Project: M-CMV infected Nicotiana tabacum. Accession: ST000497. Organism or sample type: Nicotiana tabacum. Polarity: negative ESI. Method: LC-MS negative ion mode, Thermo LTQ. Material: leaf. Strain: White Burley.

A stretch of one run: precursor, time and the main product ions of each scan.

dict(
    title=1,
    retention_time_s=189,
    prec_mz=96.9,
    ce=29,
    x=[96.7,52.7],
    intensity=[999,39]
)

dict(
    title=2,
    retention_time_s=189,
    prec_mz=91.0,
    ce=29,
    x=[90.8,88.9],
    intensity=[999,3]
)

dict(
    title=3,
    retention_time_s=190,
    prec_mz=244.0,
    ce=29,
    x=[226.8,225.9,227.9],
    intensity=[999,105,65]
)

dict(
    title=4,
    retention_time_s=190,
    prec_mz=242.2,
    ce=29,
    x=[224.8,225.9],
    intensity=[999,74]
)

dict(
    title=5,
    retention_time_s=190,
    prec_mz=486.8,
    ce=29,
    x=[242.0,244.0,243.1,224.9,227.0],
    intensity=[999,888,110,54,44]
)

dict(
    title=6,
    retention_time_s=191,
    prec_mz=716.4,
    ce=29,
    x=[684.4,685.3,698.4,517.2,640.4,519.3,641.3,666.4,699.3,672.4],
    intensity=[999,344,91,79,62,25,25,24,23,22]
)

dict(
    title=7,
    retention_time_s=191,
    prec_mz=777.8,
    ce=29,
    x=[535.3,534.6,503.1,511.1,509.1],
    intensity=[999,232,75,32,28]
)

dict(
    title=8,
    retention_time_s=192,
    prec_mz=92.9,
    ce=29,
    x=[92.7,72.9],
    intensity=[999,3]
)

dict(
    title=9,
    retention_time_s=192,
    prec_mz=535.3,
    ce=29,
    x=[503.3,504.4,517.3,373.2,435.2],
    intensity=[999,212,83,30,23]
)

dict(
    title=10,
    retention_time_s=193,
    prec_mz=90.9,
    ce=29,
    x=[90.7,58.9,60.0],
    intensity=[999,1,1]
)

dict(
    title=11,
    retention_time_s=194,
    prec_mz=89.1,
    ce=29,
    x=[88.8,70.9],
    intensity=[999,1]
)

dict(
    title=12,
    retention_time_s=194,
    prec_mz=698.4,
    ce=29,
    x=[666.3,667.3],
    intensity=[999,352]
)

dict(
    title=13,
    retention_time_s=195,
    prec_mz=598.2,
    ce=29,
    x=[535.2,536.3],
    intensity=[999,104]
)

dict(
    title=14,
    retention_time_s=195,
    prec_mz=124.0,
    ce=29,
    x=[61.7,79.7,123.9,78.9,104.7,92.9,59.9],
    intensity=[999,776,325,103,75,34,30]
)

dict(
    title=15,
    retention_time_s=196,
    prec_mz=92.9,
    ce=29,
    x=[92.8,73.9],
    intensity=[999,3]
)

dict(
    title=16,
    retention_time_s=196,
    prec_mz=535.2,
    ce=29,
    x=[373.2,503.2,504.2,517.1],
    intensity=[999,903,124,65]
)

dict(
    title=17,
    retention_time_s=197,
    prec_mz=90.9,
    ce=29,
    x=[90.9,89.0,71.9,75.9],
    intensity=[999,10,3,1]
)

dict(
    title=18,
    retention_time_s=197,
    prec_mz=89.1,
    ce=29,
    x=[88.8,61.0],
    intensity=[999,1]
)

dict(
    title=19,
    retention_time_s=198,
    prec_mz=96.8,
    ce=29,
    x=[96.7,52.7],
    intensity=[999,22]
)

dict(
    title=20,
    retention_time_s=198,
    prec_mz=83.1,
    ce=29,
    x=[82.7,82.1],
    intensity=[999,32]
)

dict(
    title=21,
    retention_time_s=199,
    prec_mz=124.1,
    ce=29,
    x=[61.8,79.7,123.9,78.9,104.9,90.8,105.8,59.8,78.1],
    intensity=[999,817,396,122,108,57,44,42,28]
)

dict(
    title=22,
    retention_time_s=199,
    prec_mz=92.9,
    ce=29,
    x=[92.8,72.9],
    intensity=[999,1]
)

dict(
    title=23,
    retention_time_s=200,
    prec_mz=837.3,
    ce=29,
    x=[805.4,806.4,698.4],
    intensity=[999,355,40]
)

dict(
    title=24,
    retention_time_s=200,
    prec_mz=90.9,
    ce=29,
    x=[90.8,71.1,76.9,72.0],
    intensity=[999,2,2,1]
)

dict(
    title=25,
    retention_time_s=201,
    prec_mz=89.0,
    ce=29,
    x=[88.7],
    intensity=[999]
)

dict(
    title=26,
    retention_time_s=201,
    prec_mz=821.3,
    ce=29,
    x=[698.3,666.3,789.5],
    intensity=[999,48,34]
)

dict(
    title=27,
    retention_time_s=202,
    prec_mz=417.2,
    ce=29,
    x=[247.0,260.9,187.0,173.0,124.9,262.1,188.1,248.0,174.1,399.1],
    intensity=[999,910,905,702,137,108,105,105,40,30]
)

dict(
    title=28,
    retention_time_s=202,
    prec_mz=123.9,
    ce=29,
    x=[61.6,79.7,124.0,78.8,104.9,90.8,103.8,94.8,77.0,59.8],
    intensity=[999,800,375,177,83,74,40,33,26,20]
)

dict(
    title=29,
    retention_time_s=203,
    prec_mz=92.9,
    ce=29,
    x=[92.7],
    intensity=[999]
)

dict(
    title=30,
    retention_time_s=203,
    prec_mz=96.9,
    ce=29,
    x=[96.7,52.8],
    intensity=[999,34]
)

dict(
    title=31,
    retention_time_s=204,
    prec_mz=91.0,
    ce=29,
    x=[90.7,89.0,70.9,58.9,72.9],
    intensity=[999,6,3,1,1]
)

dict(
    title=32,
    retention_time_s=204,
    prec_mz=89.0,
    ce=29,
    x=[88.7,87.7],
    intensity=[999,85]
)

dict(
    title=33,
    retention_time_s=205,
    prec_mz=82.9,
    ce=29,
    x=[82.8],
    intensity=[999]
)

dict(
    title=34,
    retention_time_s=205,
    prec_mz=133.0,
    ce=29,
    x=[133.0,114.8,88.8,100.9,88.1],
    intensity=[999,89,12,10,8]
)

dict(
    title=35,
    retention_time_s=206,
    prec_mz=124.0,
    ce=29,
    x=[61.7,79.7,123.8,78.9,104.9,90.7,103.9,59.4,109.0],
    intensity=[999,659,352,171,99,49,38,28,27]
)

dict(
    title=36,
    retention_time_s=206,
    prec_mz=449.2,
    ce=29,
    x=[240.9,256.8,239.0,241.9,257.9,258.9,210.8],
    intensity=[999,687,201,70,57,26,25]
)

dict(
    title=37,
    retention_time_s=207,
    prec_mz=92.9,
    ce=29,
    x=[92.8,91.8],
    intensity=[999,52]
)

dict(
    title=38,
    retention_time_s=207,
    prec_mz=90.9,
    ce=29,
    x=[90.7,75.9,76.9],
    intensity=[999,1,1]
)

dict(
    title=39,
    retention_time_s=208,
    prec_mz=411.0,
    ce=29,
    x=[220.9,160.9,148.9,189.0,143.0,203.0,130.9,154.9,146.9,351.0],
    intensity=[999,620,166,95,87,43,34,25,23,23]
)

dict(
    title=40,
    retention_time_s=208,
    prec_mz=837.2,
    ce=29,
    x=[686.2,819.3,654.2,656.3,714.4],
    intensity=[999,48,40,35,27]
)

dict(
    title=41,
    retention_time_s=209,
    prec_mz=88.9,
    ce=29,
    x=[88.7,87.8],
    intensity=[999,121]
)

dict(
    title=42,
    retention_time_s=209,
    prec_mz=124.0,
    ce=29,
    x=[61.8,79.6,123.7,105.0,103.9,91.8],
    intensity=[999,714,365,75,44,28]
)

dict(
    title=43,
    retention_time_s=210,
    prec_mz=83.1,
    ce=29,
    x=[82.8],
    intensity=[999]
)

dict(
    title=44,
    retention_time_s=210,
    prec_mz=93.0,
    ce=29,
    x=[92.8,72.9],
    intensity=[999,4]
)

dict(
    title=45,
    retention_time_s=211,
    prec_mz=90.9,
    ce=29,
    x=[90.8,76.9],
    intensity=[999,1]
)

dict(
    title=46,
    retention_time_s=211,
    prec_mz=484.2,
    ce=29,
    x=[466.1,365.9,394.1,467.2,367.1,406.2,376.1,395.1,364.0,306.1,310.0],
    intensity=[999,941,260,204,138,70,47,34,34,30,28]
)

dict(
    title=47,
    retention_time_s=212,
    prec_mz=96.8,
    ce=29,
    x=[96.7,52.7],
    intensity=[999,33]
)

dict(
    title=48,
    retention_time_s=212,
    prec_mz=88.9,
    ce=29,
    x=[88.7,87.9],
    intensity=[999,129]
)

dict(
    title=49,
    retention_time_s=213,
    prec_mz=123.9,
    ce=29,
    x=[61.7,123.8,79.8,79.2,104.7,90.7,91.7,59.7,96.8],
    intensity=[999,535,530,362,57,48,40,36,23]
)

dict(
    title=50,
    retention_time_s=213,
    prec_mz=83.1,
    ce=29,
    x=[82.8],
    intensity=[999]
)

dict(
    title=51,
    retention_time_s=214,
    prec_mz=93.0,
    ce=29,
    x=[92.7,72.9,60.9],
    intensity=[999,2,2]
)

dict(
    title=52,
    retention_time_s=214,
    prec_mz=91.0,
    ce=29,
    x=[90.9,88.9],
    intensity=[999,5]
)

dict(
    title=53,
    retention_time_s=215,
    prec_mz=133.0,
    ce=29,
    x=[132.8,114.7,88.8,87.9,102.9],
    intensity=[999,76,13,8,5]
)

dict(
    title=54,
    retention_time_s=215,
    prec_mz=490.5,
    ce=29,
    x=[375.4,374.3,376.4,472.4,446.3,356.4,445.6,447.5,473.3],
    intensity=[999,557,194,188,71,45,28,27,27]
)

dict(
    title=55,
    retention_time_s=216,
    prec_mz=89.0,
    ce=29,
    x=[88.7,88.0],
    intensity=[999,152]
)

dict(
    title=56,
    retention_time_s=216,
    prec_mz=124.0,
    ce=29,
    x=[61.8,79.8,123.8,79.2,104.9,90.9,104.0],
    intensity=[999,525,388,160,48,41,29]
)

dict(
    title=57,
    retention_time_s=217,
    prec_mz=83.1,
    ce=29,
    x=[82.8],
    intensity=[999]
)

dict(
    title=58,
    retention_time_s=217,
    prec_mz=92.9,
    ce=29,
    x=[92.8,92.1],
    intensity=[999,125]
)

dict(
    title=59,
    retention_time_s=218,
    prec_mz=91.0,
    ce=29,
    x=[90.9,89.0],
    intensity=[999,14]
)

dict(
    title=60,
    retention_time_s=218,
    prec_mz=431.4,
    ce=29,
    x=[261.1,187.0,262.2,188.0,124.9,371.3],
    intensity=[999,796,127,79,48,20]
)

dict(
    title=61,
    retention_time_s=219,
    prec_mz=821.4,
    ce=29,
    x=[698.2,789.4,517.2,790.5,803.4,666.3,686.4],
    intensity=[999,326,90,80,76,47,27]
)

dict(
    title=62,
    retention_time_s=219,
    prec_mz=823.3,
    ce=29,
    x=[698.4,699.3,789.4,790.3,803.3,517.3,804.3,700.3,666.5],
    intensity=[999,370,133,60,52,35,33,25,21]
)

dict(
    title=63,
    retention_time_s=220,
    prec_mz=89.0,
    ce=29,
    x=[88.8,76.0],
    intensity=[999,1]
)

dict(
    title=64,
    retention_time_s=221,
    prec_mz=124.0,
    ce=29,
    x=[61.8,79.6,124.0,90.8,105.0,108.6,103.9],
    intensity=[999,742,604,92,71,25,22]
)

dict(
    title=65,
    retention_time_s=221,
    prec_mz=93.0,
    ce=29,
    x=[92.8,91.9],
    intensity=[999,51]
)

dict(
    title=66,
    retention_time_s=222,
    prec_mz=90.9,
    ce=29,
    x=[90.9,89.1],
    intensity=[999,9]
)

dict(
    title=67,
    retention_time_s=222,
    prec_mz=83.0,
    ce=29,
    x=[82.7,81.7],
    intensity=[999,18]
)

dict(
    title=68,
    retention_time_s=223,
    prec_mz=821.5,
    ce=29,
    x=[698.3,803.3,699.4,804.4,789.4,666.4,771.5,657.3,772.4,790.5],
    intensity=[999,344,283,123,54,43,38,26,23,22]
)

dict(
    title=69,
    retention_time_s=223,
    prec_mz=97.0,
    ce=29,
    x=[96.8,52.7],
    intensity=[999,35]
)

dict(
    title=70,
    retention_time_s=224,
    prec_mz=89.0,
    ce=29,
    x=[88.7,87.9],
    intensity=[999,102]
)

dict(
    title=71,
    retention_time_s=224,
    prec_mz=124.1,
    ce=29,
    x=[61.8,79.8,123.9,79.0,104.9,61.2,104.1,90.9,92.8,59.7,91.8],
    intensity=[999,630,529,134,101,80,57,38,30,24,24]
)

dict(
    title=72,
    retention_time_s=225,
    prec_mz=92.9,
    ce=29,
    x=[92.8,61.0,74.0,59.9],
    intensity=[999,2,2,1]
)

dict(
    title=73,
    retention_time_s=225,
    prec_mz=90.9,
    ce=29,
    x=[90.7,89.0,73.1,59.9,71.0],
    intensity=[999,8,1,1,1]
)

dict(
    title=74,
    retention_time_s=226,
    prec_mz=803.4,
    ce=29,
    x=[771.4,772.4,727.4,728.5,759.5],
    intensity=[999,416,116,50,38]
)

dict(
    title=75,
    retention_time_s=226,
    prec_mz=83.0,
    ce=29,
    x=[82.7],
    intensity=[999]
)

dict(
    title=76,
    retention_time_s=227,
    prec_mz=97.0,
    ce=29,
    x=[96.8,52.7,95.1],
    intensity=[999,21,3]
)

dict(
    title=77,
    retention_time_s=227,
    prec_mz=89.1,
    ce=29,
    x=[88.7,58.9],
    intensity=[999,1]
)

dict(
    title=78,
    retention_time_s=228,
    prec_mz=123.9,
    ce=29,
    x=[61.6,79.5,123.8,90.8,105.0,59.9,76.5,92.6,91.8],
    intensity=[999,898,586,132,74,58,34,30,28]
)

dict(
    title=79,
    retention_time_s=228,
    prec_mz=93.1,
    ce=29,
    x=[92.7,91.7],
    intensity=[999,30]
)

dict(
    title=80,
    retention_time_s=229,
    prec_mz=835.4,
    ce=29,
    x=[803.3,804.4,771.4,772.4,712.4],
    intensity=[999,190,189,46,27]
)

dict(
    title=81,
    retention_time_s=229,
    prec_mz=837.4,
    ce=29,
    x=[803.4,804.4,771.5,805.3,772.4,773.5,712.5],
    intensity=[999,400,142,105,75,24,22]
)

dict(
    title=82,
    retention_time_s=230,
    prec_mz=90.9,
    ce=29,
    x=[90.8,72.9,60.0],
    intensity=[999,2,1]
)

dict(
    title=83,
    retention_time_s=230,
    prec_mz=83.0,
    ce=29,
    x=[82.7],
    intensity=[999]
)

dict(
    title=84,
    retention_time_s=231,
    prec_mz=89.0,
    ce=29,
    x=[88.8,58.9],
    intensity=[999,4]
)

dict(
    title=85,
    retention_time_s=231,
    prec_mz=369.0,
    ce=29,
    x=[179.0,160.9,142.9,112.9,118.8,130.9,148.9,285.2],
    intensity=[999,112,100,90,86,30,27,20]
)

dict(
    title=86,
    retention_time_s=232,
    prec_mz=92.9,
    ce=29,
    x=[92.7,75.9],
    intensity=[999,1]
)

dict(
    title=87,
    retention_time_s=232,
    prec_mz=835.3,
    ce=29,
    x=[803.3,804.4,771.4,772.4,727.5,712.4,728.5],
    intensity=[999,338,336,123,56,52,24]
)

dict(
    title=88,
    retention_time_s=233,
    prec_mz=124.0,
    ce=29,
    x=[61.7,79.6,123.8,104.9,90.7,103.9],
    intensity=[999,754,312,73,61,32]
)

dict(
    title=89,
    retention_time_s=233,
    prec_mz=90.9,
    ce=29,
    x=[90.8,88.9],
    intensity=[999,8]
)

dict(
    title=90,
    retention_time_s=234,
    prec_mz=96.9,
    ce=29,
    x=[96.7,52.7],
    intensity=[999,34]
)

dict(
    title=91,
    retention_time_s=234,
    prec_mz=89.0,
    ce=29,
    x=[88.8,87.8],
    intensity=[999,102]
)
